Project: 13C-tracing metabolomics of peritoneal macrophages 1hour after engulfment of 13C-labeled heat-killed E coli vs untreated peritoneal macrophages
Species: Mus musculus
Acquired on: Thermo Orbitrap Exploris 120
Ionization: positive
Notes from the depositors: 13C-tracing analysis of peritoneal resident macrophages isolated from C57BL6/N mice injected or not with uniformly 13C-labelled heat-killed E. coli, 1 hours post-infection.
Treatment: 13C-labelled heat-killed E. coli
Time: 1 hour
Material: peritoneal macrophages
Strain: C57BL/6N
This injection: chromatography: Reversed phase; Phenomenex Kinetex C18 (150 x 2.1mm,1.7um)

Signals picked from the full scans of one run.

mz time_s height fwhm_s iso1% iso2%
95.044 224 1.4e6 2 - -
94.045 224 1.5e7 2 - -
139.988 224 1.0e7 1 5 50
82.537 224 6.6e6 2 - -
88.509 224 5.3e6 1 - -
118.528 224 5.0e6 1 - -
415.261 224 1.9e6 5 17 -
98.512 224 1.4e8 1 - -
111.020 224 1.4e8 1 0 7
89.507 224 1.0e8 1 - -
760.586 224 7.8e6 6 47 14
91.505 224 4.2e6 3 - -
786.601 224 3.6e6 6 - -
209.013 224 3.0e6 2 - -
151.035 224 2.0e6 2 - -
371.316 224 2.0e6 4 25 -
94.546 224 1.7e6 2 - -
184.001 224 1.6e6 2 - -
98.512 225 1.5e8 2 - -
182.985 225 1.1e8 3 5 28
89.507 225 1.1e8 2 - -
112.018 225 5.4e7 2 - -
141.959 225 4.2e7 2 3 6
109.522 225 3.2e7 2 - -
99.512 225 2.9e7 2 - -
98.014 225 1.9e7 2 - -
131.534 225 1.7e7 2 - -
186.981 225 1.3e7 2 4 12
181.988 225 1.3e7 1 12 44
111.522 225 1.3e7 2 - -
90.507 225 1.3e7 2 - -
100.510 225 1.1e7 3 - -
130.533 225 1.0e7 1 - -
205.017 225 1.0e7 5 10 87
81.521 225 7.2e6 1 - -
180.990 225 6.9e6 8 - -
110.521 225 6.9e6 5 - -
393.298 225 5.9e6 3 25 -
111.519 225 5.5e6 2 - -
140.962 225 5.5e6 2 - -
163.991 225 4.9e6 6 5 62
68.993 225 3.5e6 2 - -
286.892 225 3.4e6 2 - -
140.996 225 2.9e6 2 - -
139.963 225 2.4e6 9 - -
132.035 225 2.3e6 2 - -
330.916 225 2.0e6 2 - -
289.889 225 1.8e6 2 - -
226.012 225 1.8e6 2 - -
185.983 225 1.8e6 2 - -
100.011 225 1.7e6 2 - -
100.014 225 1.6e6 2 - -
110.017 225 1.5e6 4 - -
158.972 225 1.4e6 2 - -
102.034 225 3.5e7 2 - -
90.526 225 1.8e7 2 - -
89.008 225 1.0e7 2 - -
407.756 225 8.7e6 5 47 -
132.531 225 7.1e6 2 - -
167.013 225 6.7e6 2 6 -
122.547 225 5.9e6 2 - -
112.520 225 4.5e6 3 - -
153.993 225 3.8e6 2 14 -
138.995 225 3.4e6 2 - -
112.967 225 3.2e6 2 - -
102.536 225 2.9e6 2 - -
327.919 225 2.6e6 2 - -
112.518 225 2.4e6 2 - -
734.570 225 2.3e6 6 42 -
271.917 225 2.2e6 2 - -
418.748 225 2.1e6 4 59 -
224.012 225 1.7e6 8 - -
732.555 225 1.4e6 5 39 -
120.026 225 1.4e6 2 - -
111.020 225 1.3e8 2 0 7
113.964 225 3.0e7 2 - -
109.023 225 1.8e7 2 - -
125.986 225 6.3e6 2 - -
420.764 225 4.2e6 5 48 -
156.991 225 2.7e6 2 - -
400.765 225 2.4e6 4 48 -
115.964 225 2.0e6 4 - -
434.305 225 2.0e6 4 66 -
143.997 225 1.5e6 2 - -
130.035 225 1.5e6 2 - -
399.266 225 1.4e6 2 - -
407.257 225 1.3e6 2 - -
130.522 225 3.6e6 6 - -
195.993 225 2.7e6 10 - -
110.018 225 2.2e6 3 - -
89.507 226 1.1e8 2 - -
119.014 226 3.8e6 8 - -
110.018 226 2.4e6 3 - -
118.528 226 5.6e6 2 - -
352.291 226 1.4e6 3 48 -
112.018 227 2.6e7 1 - -
399.764 227 1.0e7 5 44 -
99.512 227 2.1e7 9 - -
343.286 227 3.9e6 5 49 -
167.999 227 3.4e6 10 - -
89.507 227 1.2e8 2 - -
130.533 227 9.9e6 7 - -
98.512 228 1.9e8 1 - -
110.522 228 2.8e7 5 - -
97.515 228 1.1e7 4 - -
118.528 228 7.1e6 2 - -
131.974 228 6.7e6 2 - -
110.020 228 3.4e8 1 - -
89.507 228 1.3e8 1 - -
109.023 228 2.1e7 3 - -
77.999 228 4.8e6 5 - -
87.004 228 1.8e6 7 - -
326.920 228 1.4e6 9 - -
154.990 228 7.0e7 10 5 -
152.995 228 4.1e6 8 - -
109.524 228 1.6e6 8 - -
98.512 228 2.0e8 1 - -
182.985 228 9.3e7 6 - -
287.889 228 1.5e7 7 3 -
159.969 228 1.3e7 9 - -
328.915 228 1.2e7 6 7 -
90.009 228 7.5e6 10 - -
285.894 228 1.8e6 7 - -
91.505 228 1.4e6 2 - -
110.020 229 3.3e8 1 - -
89.507 229 1.4e8 2 - -
141.959 229 3.8e7 5 - -
131.974 229 7.5e6 1 4 -
172.956 229 4.0e6 3 - -
111.968 229 2.6e6 9 - -
200.996 229 2.5e6 10 - -
318.887 229 1.7e6 4 - -
131.035 229 1.3e6 2 - -
113.964 229 4.9e7 1 2 -
110.522 229 2.8e7 4 - -
68.993 229 4.7e6 4 - -
99.013 229 4.5e6 9 - -
131.534 229 4.0e6 1 - -
110.020 229 3.3e8 2 - -
109.023 229 2.0e7 3 2 -
99.014 229 1.4e7 8 - -
102.034 229 8.0e6 4 - -
118.528 229 7.2e6 5 - -
110.519 229 5.3e6 4 - -
90.007 229 2.4e6 10 - -
99.011 229 1.9e6 8 - -
110.020 230 3.2e8 1 - -
89.507 230 1.3e8 2 - -
113.964 230 4.7e7 1 2 3
97.515 230 1.3e7 3 - -
155.991 230 1.7e6 7 - -
131.974 230 7.8e6 1 4 -
77.999 230 5.8e6 2 - -
90.507 230 3.9e6 4 - -
202.078 230 3.0e6 11 - -
88.509 230 7.4e6 9 - -
305.899 230 4.0e6 7 6 -
116.524 230 2.1e6 9 - -
98.512 231 1.7e8 1 0 -
77.999 231 4.3e6 3 - -
90.507 231 1.9e6 1 - -
99.014 232 1.1e7 1 - -
90.507 232 2.6e6 3 - -
126.972 232 2.1e6 10 - -
98.512 232 2.0e8 4 - -
113.964 232 4.4e7 5 - -
109.023 233 1.5e7 5 3 -
110.020 233 2.0e8 2 - -
89.507 233 8.7e7 2 - -
144.982 233 2.5e6 11 - -
98.512 234 1.4e8 2 - -
112.018 234 9.0e6 4 - -
102.034 234 6.7e6 1 - -
90.507 234 2.1e6 5 - -
111.522 234 1.8e6 5 - -
88.509 234 3.8e6 5 - -
111.020 235 1.8e7 4 - -
98.512 235 9.2e7 1 0 -
89.507 235 5.6e7 2 - -
113.964 235 2.4e7 4 - -
99.014 235 5.6e6 2 - -
130.533 235 2.5e6 4 - -
77.999 235 2.4e6 1 - -
98.512 235 8.4e7 1 0 -
158.961 235 2.9e6 4 - -
81.521 235 1.7e6 7 - -
110.020 236 1.4e8 3 - -
184.986 237 1.9e6 2 - -
98.512 237 7.0e7 1 - -
110.020 237 8.4e7 3 - -
89.507 237 3.9e7 2 - -
98.512 238 6.3e7 1 - -
112.018 238 4.6e6 1 - -
102.034 238 5.0e6 2 - -
131.974 238 2.8e6 1 - -
81.521 238 1.6e6 2 - -
158.961 238 4.2e6 4 - -
77.999 239 1.5e6 2 - -
109.023 239 3.7e6 1 - -
110.522 240 5.0e6 3 - -
